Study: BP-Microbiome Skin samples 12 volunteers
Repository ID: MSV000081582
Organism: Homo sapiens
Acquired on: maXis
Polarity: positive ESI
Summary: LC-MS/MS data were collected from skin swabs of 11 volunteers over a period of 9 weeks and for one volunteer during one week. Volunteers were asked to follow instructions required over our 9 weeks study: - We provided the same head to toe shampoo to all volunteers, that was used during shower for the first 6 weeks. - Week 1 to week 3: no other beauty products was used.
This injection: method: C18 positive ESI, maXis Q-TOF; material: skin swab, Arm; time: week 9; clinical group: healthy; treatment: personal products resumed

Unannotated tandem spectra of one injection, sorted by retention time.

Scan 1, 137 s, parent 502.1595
strong (>30%): 502.161
medium (5-30%): 90.050 137.058 166.082 304.105 247.076 211.129 207.056 209.078 241.135 263.131 203.054 197.110 299.020 129.101 261.103 358.011 389.103 285.125 213.075 376.984 185.088 236.985 388.154 396.921 499.226 313.104 469.105 487.336
weak (<5%): 430.296 317.924 482.992 500.590 463.896 162.135 493.556

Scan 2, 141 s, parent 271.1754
strong (>30%): 182.097 225.037 237.108 228.119 200.079 193.197 207.045 219.138 229.071 229.213
medium (5-30%): 219.015 231.775
weak (<5%): 167.986

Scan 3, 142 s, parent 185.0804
strong (>30%): 154.063 185.084 125.067 109.026 110.033 97.970 121.107 123.028 157.139 158.123 168.995 153.049 138.102 150.918 151.074
medium (5-30%): 167.103

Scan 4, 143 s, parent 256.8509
strong (>30%): 256.850 193.140 219.053 215.916 213.162 153.089 99.049 81.071 138.063 239.131 184.100 212.136
medium (5-30%): 102.089 241.141 133.066 239.089 255.112 159.079 163.147 202.098

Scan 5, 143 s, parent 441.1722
strong (>30%): 441.175 288.198 333.743 414.887 215.137 247.079 165.092 163.027 209.049 323.077 227.060 95.049 363.080
medium (5-30%): 216.121 269.150 175.170 310.114 244.185 359.197 255.118 320.104 438.887 408.253 376.212 241.138 283.155 379.195 439.237 365.129 280.183 216.065 291.159 245.084 243.214 426.310 439.350

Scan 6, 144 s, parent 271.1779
strong (>30%): 145.048 155.110 202.103 258.217 187.106 254.138 211.072 111.078 167.073 123.121 182.096 258.179 253.096 90.090 149.133 167.976 197.107 212.115 250.079 124.087 252.982
medium (5-30%): 253.125

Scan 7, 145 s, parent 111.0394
strong (>30%): 99.012 96.011 79.018 87.003 100.033 97.028
medium (5-30%): 89.055 88.019 97.083

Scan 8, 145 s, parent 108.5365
strong (>30%): 98.513
medium (5-30%): 87.003 99.531

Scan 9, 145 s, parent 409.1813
strong (>30%): 409.186
medium (5-30%): 246.152 372.915 181.081 210.962 407.229 184.073 102.051 209.075 214.033 310.177 195.058 283.048 200.194 236.086 225.111 353.040 364.225 364.100 375.202 407.177 403.726 247.154 309.092

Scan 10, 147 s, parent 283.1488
strong (>30%): 283.150 100.053 201.050 224.051 221.064 209.112 182.048 267.151 236.038 265.148 281.128 161.018
medium (5-30%): 266.105 279.112 266.904 271.712 143.995 266.167 136.054

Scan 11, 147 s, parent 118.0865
strong (>30%): 118.086
medium (5-30%): 102.053

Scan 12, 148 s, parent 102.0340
strong (>30%): 97.029 88.024 100.031
medium (5-30%): 77.956
